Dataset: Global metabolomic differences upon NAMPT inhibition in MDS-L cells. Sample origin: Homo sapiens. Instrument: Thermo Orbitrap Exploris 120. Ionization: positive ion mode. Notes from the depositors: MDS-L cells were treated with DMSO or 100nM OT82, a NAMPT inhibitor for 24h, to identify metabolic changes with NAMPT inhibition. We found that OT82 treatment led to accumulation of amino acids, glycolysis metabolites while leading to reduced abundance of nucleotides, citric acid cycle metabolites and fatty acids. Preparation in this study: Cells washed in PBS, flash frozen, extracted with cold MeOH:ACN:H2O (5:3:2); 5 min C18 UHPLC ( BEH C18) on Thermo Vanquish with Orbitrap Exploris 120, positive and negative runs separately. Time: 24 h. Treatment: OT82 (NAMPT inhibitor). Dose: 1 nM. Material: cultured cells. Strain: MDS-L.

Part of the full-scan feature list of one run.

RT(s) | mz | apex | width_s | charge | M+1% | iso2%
145 | 66.034 | 3.8e4 | 8 | - | - | -
145 | 279.159 | 2.3e5 | 2 | 1 | 24 | -
145 | 158.096 | 1.1e5 | 53 | - | - | -
145 | 484.385 | 5.9e4 | 2 | - | - | -
145 | 489.340 | 4.0e4 | 2 | - | - | -
145 | 301.141 | 4.0e4 | 2 | - | - | -
145 | 159.969 | 3.8e4 | 5 | - | - | -
145 | 90.008 | 3.4e4 | 3 | - | - | -
145 | 119.086 | 3.4e4 | 4 | - | - | -
146 | 111.020 | 3.4e5 | 8 | - | - | -
146 | 467.102 | 2.3e5 | 6 | 1 | 26 | 20
146 | 149.023 | 8.6e4 | 2 | - | - | -
146 | 440.358 | 7.9e4 | 2 | - | - | -
146 | 760.823 | 4.0e4 | 15 | - | - | -
146 | 551.894 | 3.8e4 | 3 | - | - | -
146 | 291.229 | 3.5e4 | 2 | - | - | -
146 | 445.120 | 3.4e4 | 4 | - | - | -
146 | 549.416 | 3.3e4 | 2 | - | - | -
146 | 832.584 | 3.3e4 | 2 | - | - | -
146 | 410.857 | 3.2e4 | 2 | - | - | -
146 | 102.092 | 3.1e4 | 15 | - | - | -
146 | 576.845 | 2.7e4 | 5 | - | - | -
146 | 401.287 | 1.5e5 | 2 | 1 | 28 | -
146 | 624.848 | 6.6e4 | 15 | - | - | -
146 | 396.333 | 6.6e4 | 1 | - | - | -
146 | 663.454 | 3.5e4 | 5 | - | - | -
146 | 99.512 | 5.0e4 | 6 | - | - | -
146 | 482.813 | 4.7e4 | 2 | - | - | -
146 | 316.285 | 3.7e4 | 1 | - | - | -
146 | 546.343 | 3.0e4 | 1 | - | - | -
146 | 357.262 | 1.8e5 | 2 | 1 | 21 | -
146 | 110.522 | 1.3e5 | 2 | - | - | -
146 | 336.311 | 1.1e5 | 2 | 1 | 21 | -
146 | 349.236 | 7.8e4 | 4 | - | - | -
146 | 380.337 | 5.1e4 | 2 | - | - | -
146 | 523.267 | 5.1e4 | 1 | - | - | -
146 | 352.306 | 4.5e4 | 2 | - | - | -
146 | 308.280 | 3.3e4 | 2 | - | - | -
146 | 338.267 | 3.1e4 | 1 | - | - | -
146 | 384.266 | 2.8e4 | 2 | - | - | -
